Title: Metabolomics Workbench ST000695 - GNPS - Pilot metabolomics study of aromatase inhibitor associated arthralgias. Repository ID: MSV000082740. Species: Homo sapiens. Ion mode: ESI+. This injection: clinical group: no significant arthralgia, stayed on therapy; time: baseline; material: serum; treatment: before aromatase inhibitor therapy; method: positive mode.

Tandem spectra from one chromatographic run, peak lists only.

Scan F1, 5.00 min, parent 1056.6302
419.3155 12
436.3473 3
509.1867 5
565.2499 7
621.3105 100
638.3363 36
666.3626 10

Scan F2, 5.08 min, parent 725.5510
125.0021 1
184.0736 29
628.4871 1
643.2712 1
643.3060 3
666.4314 2
668.1987 3
683.2368 2
684.2331 41
707.5634 1
725.5592 100

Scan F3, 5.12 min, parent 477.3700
59.0627 41
59.0866 3
116.9688 3
133.0783 2
193.0372 3
195.0354 7
199.1721 1
283.2005 2
285.2408 1
305.0374 4
319.2229 2
335.1748 4
354.2291 1
356.9290 3
356.9797 2
361.0940 4
363.3066 4
416.9731 9
417.0563 3
417.1564 16
419.2266 2
432.3589 4
435.1631 2
442.3245 2
445.3671 2
459.0161 2
460.2926 5
477.3731 100

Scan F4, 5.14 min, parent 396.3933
57.0700 3
59.0631 100
71.0879 4
101.0617 13
113.1325 5
121.0290 5
149.0237 69
195.0378 3
249.0705 7
261.1481 17
361.2052 6
379.2092 27
379.2361 7
379.3238 5
396.3908 45

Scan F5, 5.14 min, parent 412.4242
58.8892 2
59.0626 76
83.0852 2
87.0463 12
117.0924 9
149.0173 6
150.0312 5
195.0357 7
203.1322 4
218.0198 5
232.9803 4
232.9872 5
250.9938 11
261.1758 10
293.0087 4
310.9720 11
352.0425 25
354.3758 6
395.2103 5
395.2546 12
395.2741 10
395.3674 2
395.3871 5
412.4239 100

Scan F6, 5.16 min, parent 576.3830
219.1720 100
358.2068 11
358.2229 75
479.0772 33
479.1065 4
496.4175 4
520.1022 15
559.3709 14
576.3836 42

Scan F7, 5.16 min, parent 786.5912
184.0734 21
185.0737 1
592.5173 1
694.5216 1
728.5260 2
768.5715 2
786.5923 100

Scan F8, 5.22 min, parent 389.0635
116.9677 30
134.9783 5
195.0361 100
371.0569 20
389.0693 5

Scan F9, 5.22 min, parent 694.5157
86.0953 1
86.1030 1
280.2579 1
280.2691 2
346.0164 1
474.4600 14
492.4512 2
492.4724 6
492.5012 2
579.5299 22
579.5606 1
624.4112 1
628.4257 4
654.4083 3
654.4239 1
664.9896 5
694.5171 100

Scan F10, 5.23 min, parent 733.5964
184.0728 32
675.5420 100
733.5898 16

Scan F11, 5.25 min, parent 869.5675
184.0732 18
675.5444 100
869.5680 17

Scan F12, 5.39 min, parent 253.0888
59.0630 37
88.9376 2
114.9524 3
116.9682 60
134.9781 5
195.0370 100
253.0920 10

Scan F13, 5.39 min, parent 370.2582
67.0584 2
69.0704 1
71.0894 2
86.0952 1
107.0827 3
118.9219 5
136.9311 3
162.9478 23
180.9597 3
222.0164 4
262.2510 11
263.2416 4
353.2588 2
353.3476 18
361.2542 18
361.2749 1
370.2578 100

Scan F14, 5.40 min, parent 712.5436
184.0736 45
500.4864 7
518.4882 4
540.4648 12
540.4892 16
664.4643 28
665.4637 2
701.5604 100
712.5392 51

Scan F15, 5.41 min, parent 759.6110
184.0729 26
701.5593 100

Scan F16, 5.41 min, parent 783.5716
165.0966 2
184.0729 11
429.3724 3
505.3420 3
540.4657 6
540.4787 3
565.3543 2
664.4631 17
706.4634 2
723.5409 70
724.4757 2
724.5346 3
725.5303 5
731.5120 2
731.5411 2
781.5355 2
783.5619 100

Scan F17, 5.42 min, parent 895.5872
184.0737 16
701.5576 100
895.5903 13

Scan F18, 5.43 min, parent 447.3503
57.0716 4
59.0625 15
71.0875 10
85.1024 9
99.1176 3
116.9694 10
134.9785 3
137.0960 6
141.1661 12
149.0242 31
165.0918 71
166.0943 31
167.0331 6
177.0937 2
195.0357 100
253.0892 53
289.1814 9
307.2047 5
371.0556 17
387.0328 2
389.0623 15
429.3882 14
430.3465 5
430.3792 43
447.3507 56

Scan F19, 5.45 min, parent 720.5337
100.1135 2
184.0735 9
415.1789 2
461.7935 2
500.4839 8
518.4951 6
621.3432 100
654.4324 2
680.4193 3
690.9972 3
720.5381 97

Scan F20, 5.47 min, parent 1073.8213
582.2464 9
643.3157 4
643.3326 4
653.4410 2
654.4312 6
664.4603 12
723.5475 100
724.5350 5
724.5684 3
1073.8124 62

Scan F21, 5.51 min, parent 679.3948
59.0630 59
184.0733 100
185.0774 21
186.0790 8
537.1323 7
621.3473 37
677.2019 8

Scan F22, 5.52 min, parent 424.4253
59.0634 100
89.0594 4
101.0628 3
133.0871 9
149.0232 13
153.0028 5
195.0377 5
230.2524 13
239.1500 31
250.2537 8
355.2438 2
355.2677 5
364.1947 22
364.2540 52
364.7625 10
407.3353 10
407.3515 26
424.4250 40

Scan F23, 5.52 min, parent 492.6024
149.0196 4
163.1158 2
165.0896 12
166.0953 3
191.1059 4
251.0511 20
289.1844 8
307.0948 3
307.1068 7
307.1236 4
363.1702 38
419.2341 13
419.2588 2
429.3757 100
447.3472 26
447.3709 5
457.3344 4
475.2988 47

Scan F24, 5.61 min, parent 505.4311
59.0633 100
195.0347 6
444.9845 3
470.3724 4
505.4384 24

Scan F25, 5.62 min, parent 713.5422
146.9780 1
184.0719 2
528.4791 9
529.4719 5
530.4860 15
530.5043 4
653.4706 2
654.4804 38
713.5472 100

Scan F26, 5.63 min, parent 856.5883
59.0628 3
184.0731 4
577.5018 1
577.5195 3
578.5188 2
578.5370 1
579.5296 10
671.4705 2
737.4075 1
798.5634 17
804.5486 1
812.4962 1
839.5625 5
856.5873 100

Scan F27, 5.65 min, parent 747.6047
184.0739 60
689.5619 99
729.5841 4
747.6005 100

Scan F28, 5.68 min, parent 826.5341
146.9807 1
184.0728 2
621.4955 1
643.4692 14
767.4578 14
768.5193 1
808.5807 4
808.6194 1
826.5345 100

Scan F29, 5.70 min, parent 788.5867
184.0732 16
730.5391 100
788.5954 20

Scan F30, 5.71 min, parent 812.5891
184.0731 13
219.1722 2
754.5383 100
812.5972 27
